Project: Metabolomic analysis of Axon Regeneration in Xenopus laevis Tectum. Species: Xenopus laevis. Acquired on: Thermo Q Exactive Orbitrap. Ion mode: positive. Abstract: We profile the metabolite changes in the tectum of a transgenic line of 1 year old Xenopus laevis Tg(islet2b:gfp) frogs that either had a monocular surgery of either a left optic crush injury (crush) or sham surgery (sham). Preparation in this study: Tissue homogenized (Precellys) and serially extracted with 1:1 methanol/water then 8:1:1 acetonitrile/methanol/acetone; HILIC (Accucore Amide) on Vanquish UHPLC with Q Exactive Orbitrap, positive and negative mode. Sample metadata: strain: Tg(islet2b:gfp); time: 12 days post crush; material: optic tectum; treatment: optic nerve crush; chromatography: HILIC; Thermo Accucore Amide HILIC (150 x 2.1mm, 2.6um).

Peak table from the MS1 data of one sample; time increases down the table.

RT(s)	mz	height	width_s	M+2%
287	102.091	1.1e6	7	-
287	104.097	3.5e5	6	-
287	104.088	1.7e5	9	-
287	83.068	1.4e5	7	-
288	173.128	2.7e5	9	-
288	104.126	2.3e5	8	-
295	84.064	7.3e5	7	-
295	100.087	3.4e5	4	-
295	115.123	1.6e5	5	-
296	102.092	8.7e5	5	-
296	88.076	5.7e5	4	-
296	146.980	3.5e5	15	-
296	273.166	3.0e5	4	-
296	137.118	2.5e5	5	-
296	84.058	2.0e5	7	-
296	217.104	1.9e5	7	-
296	215.125	1.1e5	5	-
296	278.066	9.5e4	6	-
301	81.988	2.1e5	6	-
301	697.895	1.3e5	8	-
302	87.092	1.1e6	4	-
302	179.148	5.7e5	4	-
302	115.123	2.9e5	4	-
302	173.128	2.5e5	4	-
302	100.087	2.4e5	4	-
302	80.994	2.3e5	10	-
302	719.908	1.9e5	6	-
302	842.023	1.5e5	5	-
302	123.014	1.5e5	4	-
302	87.706	1.2e5	7	-
302	87.703	1.2e5	5	-
302	896.513	1.1e5	7	-
302	146.069	9.0e4	8	-
302	885.465	9.0e4	7	-
302	720.288	8.9e4	5	-
302	103.087	8.9e4	9	-
302	87.705	8.4e4	6	-
303	87.704	1.0e5	5	-
303	789.339	8.2e4	10	-
304	82.053	4.3e5	6	-
304	203.223	1.7e5	7	-
304	150.058	1.6e5	8	-
304	146.019	1.3e5	9	-
305	304.299	1.1e6	5	-
305	144.982	1.0e6	4	-
305	243.183	1.0e6	8	-
305	360.361	9.4e5	4	-
305	176.164	8.7e5	4	-
305	256.299	8.5e5	5	-
305	111.092	7.1e5	4	-
305	298.310	6.1e5	6	-
305	166.107	5.5e5	7	-
305	196.206	5.5e5	5	-
305	202.180	5.1e5	4	-
305	132.003	5.1e5	7	-
305	232.115	5.0e5	6	-
305	106.951	4.6e5	4	-
305	273.167	4.5e5	4	-
305	796.412	4.3e5	5	-
305	146.980	4.3e5	4	-
305	321.130	4.2e5	5	-
305	174.938	4.1e5	5	-
305	253.211	4.1e5	7	-
305	277.104	4.1e5	5	-
305	96.922	4.1e5	6	-
305	90.977	4.0e5	5	-
305	242.925	4.0e5	5	-
305	323.224	3.9e5	6	-
305	148.133	3.9e5	7	-
305	409.182	3.9e5	5	-
305	112.896	3.8e5	4	-
305	708.360	3.5e5	6	-
305	365.156	3.5e5	6	-
305	752.386	3.5e5	5	-
305	121.974	3.4e5	7	-
305	88.076	3.4e5	5	-
305	313.198	3.4e5	6	-
305	346.309	3.4e5	6	-
305	122.924	3.3e5	7	-
305	265.111	3.3e5	6	-
305	453.208	3.2e5	6	-
305	125.107	3.1e5	5	-
305	190.911	3.0e5	5	-
305	318.291	3.0e5	7	-
305	188.953	2.9e5	5	-
305	86.097	2.9e5	4	-
305	774.399	2.9e5	6	-
305	329.171	2.8e5	5	-
305	158.964	2.7e5	6	-
305	258.899	2.7e5	5	-
305	862.451	2.6e5	6	-
305	255.156	2.5e5	6	-
305	497.235	2.5e5	4	-
305	233.078	2.5e5	4	-
305	243.099	2.5e5	4	-
305	278.066	2.4e5	5	-
305	271.130	2.3e5	6	-
305	114.128	2.3e5	5	-
305	300.325	2.3e5	6	-
305	709.444	2.2e5	6	-
305	884.464	2.2e5	6	-
305	248.870	2.2e5	6	-
305	753.470	2.2e5	7	-
305	133.105	2.2e5	5	-
305	232.896	2.1e5	6	-
305	763.935	2.1e5	8	-
305	730.373	2.1e5	6	-
305	720.410	2.0e5	6	-
305	675.882	2.0e5	7	-
305	182.086	2.0e5	5	-
305	851.986	2.0e5	7	-
305	840.438	2.0e5	8	-
305	134.117	2.0e5	6	-
305	807.960	2.0e5	7	-
305	172.979	2.0e5	5	-
305	785.947	1.9e5	9	-
305	104.705	1.9e5	6	-
305	818.425	1.9e5	6	-
305	305.156	1.8e5	9	-
305	686.347	1.8e5	7	-
305	742.423	1.8e5	9	-
305	664.333	1.7e5	7	-
305	698.397	1.7e5	7	-
305	114.893	1.7e5	7	-
305	289.140	1.7e5	6	-
305	256.940	1.6e5	8	-
305	687.932	1.6e5	7	-
305	103.515	1.6e5	9	-
305	182.190	1.5e5	7	-
305	641.364	1.5e5	7	-
305	176.066	1.5e5	9	-
305	300.201	1.5e5	7	-
305	69.045	1.4e5	6	-
305	731.958	1.4e5	7	-
305	829.972	1.4e5	7	-
305	123.971	1.4e5	8	-
305	906.977	1.4e5	7	-
305	631.855	1.3e5	7	-
305	88.113	1.3e5	6	-
305	215.125	1.3e5	6	-
305	148.114	1.2e5	6	-
305	509.286	1.2e5	9	-
305	301.284	1.2e5	9	-
305	129.102	1.2e5	7	-
305	928.489	1.2e5	6	-
305	344.227	1.1e5	6	-
305	204.927	1.1e5	5	-
305	114.894	1.1e5	6	-
305	196.144	1.1e5	7	-
305	98.919	1.1e5	7	-
305	80.948	1.1e5	6	-
305	124.076	1.1e5	6	-
305	629.312	1.1e5	7	-
305	106.039	1.0e5	6	-
305	272.914	1.0e5	3	-
305	863.533	9.8e4	6	-
305	121.068	9.3e4	7	-
305	526.291	9.1e4	6	-
308	81.045	1.1e6	4	-
308	132.102	8.0e5	3	-
308	104.109	7.4e5	4	-
308	106.046	5.3e5	10	-
308	123.014	1.1e5	4	-
308	147.977	1.0e5	9	-
308	97.076	8.3e4	4	-
313	104.103	1.1e5	6	-
315	332.330	6.1e5	5	-
315	199.990	1.5e5	7	-
315	256.299	1.4e5	6	-
315	313.197	1.2e5	9	-
315	360.361	1.1e5	6	-
315	146.068	1.1e5	4	-
315	214.006	8.5e4	5	-
319	226.951	3.9e5	12	-
319	104.109	3.8e5	7	-
319	158.964	2.2e5	10	-
319	240.966	1.8e5	10	-
319	172.979	1.5e5	9	-
319	104.118	1.2e5	4	-
319	104.110	1.2e5	4	-
319	104.135	1.2e5	4	-
319	104.096	9.7e4	4	-
319	308.953	9.1e4	10	-
324	83.061	1.4e5	3	-
327	79.990	1.8e5	5	-
334	105.042	6.4e5	5	-
344	104.107	5.5e5	12	-
351	79.990	9.8e4	4	-
351	74.097	9.1e4	10	-
357	74.097	9.2e4	9	-
357	79.990	9.0e4	6	-
358	104.107	5.6e5	4	-
360	104.107	8.4e5	3	-
363	79.990	1.0e5	3	8
363	105.110	8.7e4	4	-
366	104.107	9.7e5	5	-
369	284.330	1.2e5	4	3
374	105.110	1.1e5	4	-
378	74.097	1.2e5	7	-
379	105.042	5.7e5	5	-
